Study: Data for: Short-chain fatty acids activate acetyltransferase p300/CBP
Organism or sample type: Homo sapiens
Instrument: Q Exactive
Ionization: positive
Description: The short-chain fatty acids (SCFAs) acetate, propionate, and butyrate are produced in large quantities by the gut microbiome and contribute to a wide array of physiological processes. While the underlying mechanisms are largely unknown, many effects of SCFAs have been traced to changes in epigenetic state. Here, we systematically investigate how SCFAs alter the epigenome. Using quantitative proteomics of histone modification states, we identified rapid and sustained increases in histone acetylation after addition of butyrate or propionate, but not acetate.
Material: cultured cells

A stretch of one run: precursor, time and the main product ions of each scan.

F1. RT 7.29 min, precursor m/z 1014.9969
80.1072 2
97.0291 4
136.0626 100
137.0657 3
199.8831 2
223.8145 2
348.0706 10
410.0273 28
428.0367 15
508.0025 4
532.0313 2
756.3653 3
965.5536 2

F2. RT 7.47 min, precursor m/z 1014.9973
97.0291 4
136.0625 100
137.0667 3
309.1575 2
348.0699 9
410.0272 35
428.0359 12
508.0017 8
509.8475 2
547.6501 2
889.2529 2

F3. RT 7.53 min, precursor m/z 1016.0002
70.9071 2
97.0292 8
136.0625 100
201.7746 2
316.2214 2
348.0705 9
401.1833 2
410.0262 27
428.0364 11
508.0002 3
818.1276 2

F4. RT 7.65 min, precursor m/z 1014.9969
82.0686 2
97.0293 4
136.0626 100
137.0665 2
153.1331 2
348.0710 9
410.0266 25
428.0371 16
508.0081 2
596.3872 2
804.0947 2

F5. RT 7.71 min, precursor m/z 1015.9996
97.0292 4
136.0625 100
137.0662 4
330.0602 4
348.0703 11
410.0264 29
411.0317 2
428.0369 13
508.0001 4
532.8239 2
542.0405 2
590.3566 2
895.2487 2

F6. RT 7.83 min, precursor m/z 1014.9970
97.0291 6
136.0625 100
137.0657 6
232.0836 2
348.0708 9
353.7386 1
408.7836 2
410.0262 27
411.0276 3
428.0382 14
508.0025 3
617.2671 1
678.4819 2
741.5618 2

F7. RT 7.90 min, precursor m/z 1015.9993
97.0292 6
136.0625 100
137.0663 3
348.0702 9
349.0720 3
410.0260 22
411.0286 3
428.0375 14
508.0009 2

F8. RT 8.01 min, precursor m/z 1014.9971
92.0430 6
97.0293 6
136.0625 100
137.0664 2
330.0600 2
348.0724 9
410.0276 25
411.0331 3
428.0377 14
429.0374 1
508.0020 5
748.7402 2
863.4335 2
868.0912 1

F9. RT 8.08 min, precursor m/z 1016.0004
95.0324 1
97.0290 3
136.0626 100
137.0666 4
159.1325 1
348.0713 8
410.0272 27
428.0371 13
454.6857 2
586.9661 2

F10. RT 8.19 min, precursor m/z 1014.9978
97.0291 6
136.0625 100
137.0661 5
232.0824 2
330.0599 2
348.0722 10
410.0274 26
411.0299 2
428.0380 18
487.8656 2
508.0039 2
636.1957 2
977.1773 2
982.0862 2

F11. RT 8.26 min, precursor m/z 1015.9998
92.0394 3
92.0453 4
97.0291 4
136.0626 100
137.0665 2
312.0532 2
330.0623 2
348.0700 9
386.2940 2
410.0274 30
411.0275 3
428.0369 13
494.0171 2
508.0017 7

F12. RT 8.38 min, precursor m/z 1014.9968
77.0119 1
97.0293 6
136.0625 100
137.0660 3
330.0620 3
348.0698 12
410.0273 27
411.0308 2
428.0378 17
441.2095 2
508.0008 7
759.8618 2

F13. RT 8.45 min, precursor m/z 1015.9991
92.0408 5
97.0290 6
106.9760 1
136.0625 100
137.0667 2
138.9281 2
163.8744 2
330.0601 2
348.0703 11
409.9863 2
410.0279 27
428.0367 15
508.0024 3
774.7786 2

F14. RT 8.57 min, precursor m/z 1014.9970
87.8660 1
97.0291 8
136.0624 100
137.0661 3
348.0725 13
387.2352 2
410.0259 27
411.0310 2
428.0373 16
508.0044 5
589.4678 2
649.7996 2
678.3599 2
759.7684 2

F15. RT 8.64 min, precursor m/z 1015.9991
74.8919 2
96.0500 2
97.0292 7
136.0625 100
137.0659 2
232.0832 2
348.0703 10
410.0267 27
428.0369 13
429.0376 2
584.3727 2
691.4047 2
851.1910 2

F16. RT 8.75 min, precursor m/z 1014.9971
97.0293 3
136.0625 100
137.0658 3
348.0695 10
358.1331 2
410.0278 26
428.0353 13
429.0398 2
502.7667 2
508.0025 3
522.6968 2
539.5589 2
794.4437 2
998.6165 2

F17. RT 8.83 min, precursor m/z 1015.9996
97.0290 8
101.9995 1
136.0625 100
137.0662 2
232.0848 2
314.8605 2
330.0595 2
348.0709 10
410.0280 26
411.0309 2
428.0377 15
429.0375 2
502.7715 2
508.0039 2

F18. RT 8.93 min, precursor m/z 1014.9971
97.0292 4
116.1137 2
136.0625 100
250.0943 2
276.9928 2
312.0458 2
316.6665 2
330.0588 3
348.0698 9
410.0275 29
411.0275 3
428.0371 15
487.6743 2
783.3397 2

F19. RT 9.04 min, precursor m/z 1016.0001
97.0291 4
136.0625 100
348.0728 14
410.0263 26
428.0405 17
429.0368 2
502.7366 2
508.0007 3
669.0227 2

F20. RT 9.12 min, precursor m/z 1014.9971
97.0290 3
136.0625 100
137.0660 3
147.9753 2
184.1365 2
293.8174 2
348.0711 9
410.0270 29
428.0353 15
429.0388 2
502.7809 2
508.0052 4
534.0734 2
678.9348 2

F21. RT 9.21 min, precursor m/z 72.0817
50.0134 3
51.2840 3
53.0396 4
54.0253 3
55.0553 100
56.0504 13
57.0584 33
70.0489 4
70.0662 6
72.0818 92

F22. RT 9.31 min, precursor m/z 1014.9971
92.0421 3
97.0294 4
136.0626 100
137.0653 3
348.0711 6
410.0275 24
428.0368 13
429.0401 3
508.0031 4

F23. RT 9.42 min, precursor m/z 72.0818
52.3800 3
53.0395 4
54.5000 3
55.0554 100
56.0505 7
57.0585 37
69.8699 4
70.0492 4
70.0663 6
72.0819 86

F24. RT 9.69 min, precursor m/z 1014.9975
92.0440 7
136.0629 100
148.0043 5
268.1160 7
348.0684 11
410.0296 14
428.0384 11
723.7385 7
816.6235 7
819.5656 7

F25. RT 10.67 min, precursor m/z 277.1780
85.0294 7
105.0190 3
115.0395 3
129.0188 5
133.0502 10
139.0033 2
157.0154 2
157.0500 100
158.0534 8
175.1122 4
185.0457 2
219.0579 1
221.1184 2

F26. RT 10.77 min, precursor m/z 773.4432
86.0972 6
91.0252 3
92.0419 6
107.1074 3
125.0004 3
184.0742 100
185.0782 4
215.1777 3
346.3163 2
556.7294 3
760.5845 3
773.4420 21

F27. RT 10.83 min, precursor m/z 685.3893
70.9494 4
70.9638 4
92.0414 13
147.1863 5
194.9894 5
298.9963 6
685.3906 100

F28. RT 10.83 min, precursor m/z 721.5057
59.0615 100
67.0805 2
75.0026 3
89.9869 2
92.0411 12
106.0408 2
160.2067 3
184.0739 21
272.7017 3
423.2310 4
502.8293 3

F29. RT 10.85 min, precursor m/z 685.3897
51.1766 5
51.3589 6
52.4461 5
67.6177 6
68.7337 7
92.0414 11
96.2308 7
96.3432 7
100.3710 5
135.4597 7
194.4797 6
346.5885 7
385.4022 7
685.3898 100

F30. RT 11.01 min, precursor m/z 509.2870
75.8960 3
92.0431 5
136.0624 35
161.1369 3
184.0742 15
204.1475 3
313.3181 3
444.7320 3
484.5481 4
509.2881 100

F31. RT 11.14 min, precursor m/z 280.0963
81.0709 4
112.0270 2
129.0187 3
130.0218 2
133.0502 12
134.0538 10
149.0238 7
157.0500 46
158.0535 45
159.0547 17
201.0480 4
219.0578 53
220.0616 7
280.0974 100

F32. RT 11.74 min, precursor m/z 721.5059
59.0615 100
60.0649 1
86.0973 4
92.0441 2
184.0742 59
185.0776 10
186.0784 2
214.1644 1
653.2716 1

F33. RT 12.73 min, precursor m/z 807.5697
58.0663 2
81.0708 2
86.0973 16
125.0001 2
146.9825 20
184.0742 100
185.0764 3
215.8222 2
502.8101 2
